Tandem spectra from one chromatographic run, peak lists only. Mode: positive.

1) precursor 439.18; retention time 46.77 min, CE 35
mz[383.16]=1.00

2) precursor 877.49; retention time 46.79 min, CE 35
mz[693.42]=0.04
mz[705.40]=0.02
mz[721.36]=0.03
mz[723.40]=0.02
mz[739.24]=0.02
mz[773.45]=0.06
mz[791.33]=1.00
mz[859.35]=0.13

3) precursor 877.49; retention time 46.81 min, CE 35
mz[551.36]=0.02
mz[625.33]=0.02
mz[693.35]=0.04
mz[705.46]=0.02
mz[721.35]=0.03
mz[723.42]=0.02
mz[773.45]=0.05
mz[791.35]=1.00
mz[859.38]=0.12

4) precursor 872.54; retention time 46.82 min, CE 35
mz[275.39]=0.38
mz[349.34]=0.57
mz[423.37]=0.33
mz[503.33]=0.27
mz[513.45]=0.38
mz[543.45]=0.85
mz[605.55]=0.23
mz[623.40]=0.72
mz[641.50]=0.38
mz[854.54]=1.00

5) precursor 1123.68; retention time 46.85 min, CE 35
mz[863.50]=0.02
mz[994.58]=0.08
mz[1037.62]=0.04
mz[1065.65]=1.00
mz[1066.60]=0.03
mz[1095.65]=0.04
mz[1105.67]=0.24

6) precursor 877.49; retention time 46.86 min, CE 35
mz[693.35]=0.03
mz[721.40]=0.03
mz[749.42]=0.04
mz[773.39]=0.05
mz[791.35]=1.00
mz[859.56]=0.11

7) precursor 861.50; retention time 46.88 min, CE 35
mz[525.24]=0.03
mz[535.37]=0.03
mz[551.34]=0.22
mz[609.45]=0.04
mz[677.44]=0.05
mz[695.43]=0.22
mz[707.34]=0.04
mz[763.45]=0.09
mz[775.42]=1.00
mz[843.49]=0.24

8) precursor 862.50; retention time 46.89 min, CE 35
mz[551.34]=0.32
mz[552.37]=0.10
mz[677.45]=0.05
mz[695.42]=0.26
mz[696.46]=0.08
mz[763.43]=0.10
mz[775.42]=1.00
mz[776.45]=0.32
mz[843.51]=0.26
mz[844.52]=0.10

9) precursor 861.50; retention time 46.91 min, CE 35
mz[525.23]=0.03
mz[535.29]=0.03
mz[551.29]=0.22
mz[609.32]=0.03
mz[677.47]=0.04
mz[695.42]=0.19
mz[705.40]=0.03
mz[763.45]=0.08
mz[775.37]=1.00
mz[843.48]=0.25

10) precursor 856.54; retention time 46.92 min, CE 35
mz[543.44]=0.29
mz[547.35]=0.12
mz[549.42]=1.00
mz[565.24]=0.13
mz[595.53]=0.26
mz[613.45]=0.79
mz[801.13]=0.13
mz[837.42]=0.15
mz[838.53]=0.18
mz[839.54]=0.71

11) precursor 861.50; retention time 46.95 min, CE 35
mz[525.37]=0.03
mz[551.28]=0.21
mz[609.44]=0.03
mz[677.40]=0.05
mz[695.50]=0.19
mz[705.37]=0.03
mz[723.43]=0.03
mz[763.43]=0.09
mz[775.43]=1.00
mz[843.52]=0.25

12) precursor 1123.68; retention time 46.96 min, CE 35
mz[863.50]=0.02
mz[994.59]=0.07
mz[1037.64]=0.04
mz[1065.63]=1.00
mz[1066.67]=0.03
mz[1095.65]=0.04
mz[1105.66]=0.25

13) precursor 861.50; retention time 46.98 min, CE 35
mz[525.27]=0.03
mz[535.32]=0.03
mz[551.30]=0.22
mz[677.42]=0.03
mz[695.40]=0.19
mz[705.39]=0.03
mz[723.43]=0.03
mz[763.38]=0.09
mz[775.44]=1.00
mz[843.46]=0.26

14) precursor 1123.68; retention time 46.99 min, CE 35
mz[863.57]=0.02
mz[994.61]=0.07
mz[1037.64]=0.04
mz[1065.59]=1.00
mz[1066.59]=0.03
mz[1095.68]=0.04
mz[1105.64]=0.25

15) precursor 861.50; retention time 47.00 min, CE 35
mz[551.31]=0.24
mz[677.38]=0.03
mz[695.47]=0.15
mz[705.36]=0.03
mz[707.32]=0.03
mz[723.31]=0.03
mz[733.45]=0.03
mz[763.38]=0.11
mz[775.40]=1.00
mz[843.52]=0.27

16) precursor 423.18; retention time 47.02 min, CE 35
mz[367.15]=1.00

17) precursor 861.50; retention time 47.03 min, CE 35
mz[551.30]=0.23
mz[677.41]=0.02
mz[695.40]=0.11
mz[705.42]=0.03
mz[723.53]=0.02
mz[733.44]=0.04
mz[749.39]=0.02
mz[763.41]=0.12
mz[775.43]=1.00
mz[843.50]=0.25

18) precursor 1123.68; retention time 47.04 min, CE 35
mz[863.46]=0.02
mz[994.61]=0.08
mz[1037.62]=0.04
mz[1065.59]=1.00
mz[1066.68]=0.03
mz[1095.65]=0.03
mz[1105.67]=0.23

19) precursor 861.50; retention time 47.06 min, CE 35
mz[551.32]=0.24
mz[695.39]=0.07
mz[705.44]=0.03
mz[733.42]=0.08
mz[745.40]=0.03
mz[749.39]=0.03
mz[763.42]=0.14
mz[775.41]=1.00
mz[791.35]=0.02
mz[843.46]=0.30

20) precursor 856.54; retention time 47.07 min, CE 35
mz[513.42]=0.13
mz[521.44]=0.14
mz[527.45]=0.12
mz[543.45]=0.18
mz[547.26]=0.19
mz[549.24]=0.49
mz[561.36]=0.21
mz[595.37]=0.23
mz[613.47]=1.00
mz[839.22]=0.86

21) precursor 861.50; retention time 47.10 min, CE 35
mz[453.30]=0.02
mz[551.29]=0.26
mz[695.43]=0.03
mz[705.36]=0.04
mz[733.38]=0.09
mz[745.44]=0.03
mz[749.40]=0.03
mz[763.42]=0.15
mz[775.39]=1.00
mz[843.44]=0.32

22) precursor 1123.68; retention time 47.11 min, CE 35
mz[863.42]=0.03
mz[994.58]=0.07
mz[1037.63]=0.04
mz[1065.62]=1.00
mz[1066.62]=0.03
mz[1095.67]=0.04
mz[1105.65]=0.24

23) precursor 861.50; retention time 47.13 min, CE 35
mz[453.24]=0.03
mz[551.23]=0.30
mz[681.42]=0.04
mz[705.43]=0.03
mz[733.43]=0.13
mz[749.52]=0.03
mz[763.45]=0.16
mz[775.40]=1.00
mz[842.48]=0.07
mz[843.49]=0.33

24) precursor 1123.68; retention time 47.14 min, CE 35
mz[863.44]=0.03
mz[994.64]=0.07
mz[1037.64]=0.04
mz[1065.61]=1.00
mz[1066.71]=0.03
mz[1095.65]=0.04
mz[1105.67]=0.24

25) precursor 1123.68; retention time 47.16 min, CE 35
mz[863.47]=0.03
mz[994.60]=0.08
mz[1037.64]=0.04
mz[1065.65]=1.00
mz[1066.60]=0.03
mz[1095.66]=0.04
mz[1105.68]=0.24

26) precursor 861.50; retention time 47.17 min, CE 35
mz[549.35]=0.05
mz[550.49]=0.06
mz[551.32]=0.33
mz[552.28]=0.07
mz[681.37]=0.06
mz[733.50]=0.19
mz[763.46]=0.19
mz[775.39]=1.00
mz[842.58]=0.17
mz[843.49]=0.34

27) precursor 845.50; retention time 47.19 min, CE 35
mz[439.24]=0.03
mz[453.24]=0.08
mz[465.23]=0.05
mz[535.33]=1.00
mz[551.31]=0.71
mz[552.29]=0.03
mz[683.59]=0.02
mz[733.46]=0.04
mz[747.43]=0.15
mz[775.43]=0.08

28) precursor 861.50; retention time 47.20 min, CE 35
mz[549.33]=0.09
mz[551.33]=0.48
mz[552.39]=0.13
mz[681.39]=0.09
mz[733.42]=0.36
mz[762.61]=0.08
mz[763.47]=0.28
mz[775.41]=1.00
mz[842.44]=0.29
mz[843.49]=0.56

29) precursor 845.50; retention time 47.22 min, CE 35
mz[439.32]=0.03
mz[453.35]=0.08
mz[465.32]=0.05
mz[535.32]=1.00
mz[536.32]=0.03
mz[551.32]=0.71
mz[683.40]=0.03
mz[733.43]=0.05
mz[747.41]=0.15
mz[775.45]=0.07

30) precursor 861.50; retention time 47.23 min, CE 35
mz[551.31]=0.60
mz[552.32]=0.13
mz[553.38]=0.11
mz[681.37]=0.16
mz[721.42]=0.13
mz[733.44]=0.58
mz[763.42]=0.42
mz[775.38]=1.00
mz[842.43]=0.32
mz[843.49]=0.67

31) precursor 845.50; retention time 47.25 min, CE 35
mz[439.31]=0.04
mz[453.24]=0.10
mz[465.26]=0.05
mz[535.29]=1.00
mz[536.29]=0.03
mz[551.31]=0.78
mz[552.40]=0.03
mz[733.43]=0.05
mz[747.39]=0.18
mz[775.41]=0.08

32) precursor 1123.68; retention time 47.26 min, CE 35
mz[863.47]=0.02
mz[994.57]=0.07
mz[1037.67]=0.04
mz[1065.66]=1.00
mz[1066.67]=0.02
mz[1095.66]=0.03
mz[1105.64]=0.23

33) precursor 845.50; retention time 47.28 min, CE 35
mz[439.30]=0.05
mz[453.28]=0.12
mz[465.23]=0.06
mz[533.29]=0.03
mz[535.30]=1.00
mz[551.30]=0.93
mz[552.26]=0.05
mz[733.55]=0.06
mz[747.57]=0.17
mz[775.43]=0.10

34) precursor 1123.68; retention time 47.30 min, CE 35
mz[863.48]=0.02
mz[994.58]=0.07
mz[1037.64]=0.04
mz[1065.63]=1.00
mz[1066.69]=0.03
mz[1095.67]=0.04
mz[1105.65]=0.26

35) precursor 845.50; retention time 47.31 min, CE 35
mz[439.33]=0.03
mz[453.23]=0.14
mz[465.31]=0.04
mz[535.27]=0.99
mz[536.36]=0.03
mz[551.31]=1.00
mz[552.30]=0.07
mz[733.42]=0.06
mz[747.41]=0.18
mz[775.41]=0.10

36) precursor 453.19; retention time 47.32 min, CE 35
mz[397.19]=1.00

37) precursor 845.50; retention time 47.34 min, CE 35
mz[439.26]=0.05
mz[453.26]=0.12
mz[533.30]=0.05
mz[534.49]=0.09
mz[535.35]=0.83
mz[551.29]=1.00
mz[552.31]=0.10
mz[733.45]=0.05
mz[747.42]=0.17
mz[775.39]=0.09

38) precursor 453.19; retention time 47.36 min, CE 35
mz[397.17]=1.00

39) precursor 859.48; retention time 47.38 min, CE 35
mz[531.37]=0.09
mz[533.39]=0.06
mz[549.32]=0.29
mz[551.25]=0.49
mz[675.37]=0.06
mz[693.51]=0.09
mz[705.51]=0.08
mz[761.52]=0.18
mz[773.40]=0.80
mz[841.44]=1.00

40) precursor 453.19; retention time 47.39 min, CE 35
mz[397.16]=1.00

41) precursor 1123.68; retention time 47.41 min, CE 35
mz[863.40]=0.02
mz[994.60]=0.07
mz[1037.62]=0.04
mz[1065.57]=1.00
mz[1066.63]=0.03
mz[1095.65]=0.03
mz[1105.64]=0.23

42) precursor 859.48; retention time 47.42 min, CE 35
mz[533.30]=0.08
mz[549.31]=0.21
mz[551.33]=0.30
mz[565.24]=0.07
mz[675.47]=0.08
mz[693.41]=0.11
mz[705.43]=0.09
mz[761.42]=0.12
mz[773.42]=1.00
mz[841.41]=0.71

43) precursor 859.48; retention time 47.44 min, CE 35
mz[533.36]=0.07
mz[549.30]=0.17
mz[550.43]=0.06
mz[551.31]=0.22
mz[675.44]=0.07
mz[693.47]=0.11
mz[705.47]=0.10
mz[761.43]=0.08
mz[773.39]=1.00
mz[841.42]=0.54

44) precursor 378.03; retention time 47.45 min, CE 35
mz[309.99]=1.00

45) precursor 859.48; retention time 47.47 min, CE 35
mz[549.31]=0.15
mz[550.31]=0.07
mz[551.31]=0.17
mz[565.34]=0.07
mz[693.44]=0.11
mz[705.39]=0.08
mz[731.48]=0.09
mz[761.37]=0.07
mz[773.41]=1.00
mz[841.48]=0.36

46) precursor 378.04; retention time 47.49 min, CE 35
mz[310.00]=1.00

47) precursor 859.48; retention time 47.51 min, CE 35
mz[533.36]=0.08
mz[549.32]=0.18
mz[550.33]=0.12
mz[551.32]=0.15
mz[675.42]=0.07
mz[693.41]=0.10
mz[705.43]=0.07
mz[731.40]=0.22
mz[773.41]=1.00
mz[841.48]=0.35

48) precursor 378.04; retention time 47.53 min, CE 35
mz[309.95]=1.00

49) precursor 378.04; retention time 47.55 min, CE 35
mz[309.98]=1.00

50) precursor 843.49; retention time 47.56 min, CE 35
mz[439.19]=0.03
mz[453.23]=0.05
mz[533.29]=1.00
mz[534.26]=0.03
mz[535.32]=0.10
mz[549.34]=0.06
mz[551.31]=0.68
mz[681.49]=0.03
mz[731.34]=0.03
mz[745.40]=0.10

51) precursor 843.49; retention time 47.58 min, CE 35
mz[439.29]=0.03
mz[453.20]=0.06
mz[533.33]=1.00
mz[534.47]=0.03
mz[535.37]=0.11
mz[549.30]=0.08
mz[551.28]=0.73
mz[681.40]=0.04
mz[731.34]=0.04
mz[745.43]=0.08

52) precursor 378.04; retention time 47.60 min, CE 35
mz[309.98]=1.00

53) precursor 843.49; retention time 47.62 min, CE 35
mz[439.29]=0.03
mz[453.25]=0.05
mz[533.31]=1.00
mz[534.32]=0.03
mz[535.34]=0.12
mz[549.31]=0.09
mz[551.29]=0.90
mz[681.46]=0.04
mz[731.41]=0.04
mz[745.42]=0.08

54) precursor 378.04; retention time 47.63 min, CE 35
mz[309.99]=1.00

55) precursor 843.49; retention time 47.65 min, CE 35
mz[439.25]=0.04
mz[453.27]=0.07
mz[533.32]=0.90
mz[535.35]=0.13
mz[549.38]=0.11
mz[551.28]=1.00
mz[552.32]=0.03
mz[681.52]=0.04
mz[731.43]=0.03
mz[745.42]=0.08

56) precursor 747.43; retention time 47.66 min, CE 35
mz[469.25]=0.28
mz[519.34]=1.00

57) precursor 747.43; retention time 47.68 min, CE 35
mz[469.24]=0.25
mz[519.32]=1.00

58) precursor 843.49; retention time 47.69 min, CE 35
mz[439.21]=0.04
mz[453.22]=0.07
mz[533.32]=0.94
mz[534.43]=0.04
mz[535.34]=0.10
mz[549.30]=0.09
mz[551.29]=1.00
mz[681.47]=0.03
mz[731.44]=0.04
mz[745.41]=0.09

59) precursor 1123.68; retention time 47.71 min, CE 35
mz[863.44]=0.03
mz[994.56]=0.07
mz[1037.60]=0.04
mz[1065.63]=1.00
mz[1066.69]=0.04
mz[1095.69]=0.04
mz[1105.65]=0.24

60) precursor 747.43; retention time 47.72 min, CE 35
mz[469.25]=0.26
mz[519.32]=1.00

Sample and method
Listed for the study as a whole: Glycyrrhiza glabra, Glycyrrhiza pallidiflora, Glycyrrhiza uralensis
Acquired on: LTQ-FT (Thermo Fisher Scientific)
Sample: organism: Glycyrrhiza uralensis; isolate: KDRI2022_SE34_GU0001; tissue: leaf
Data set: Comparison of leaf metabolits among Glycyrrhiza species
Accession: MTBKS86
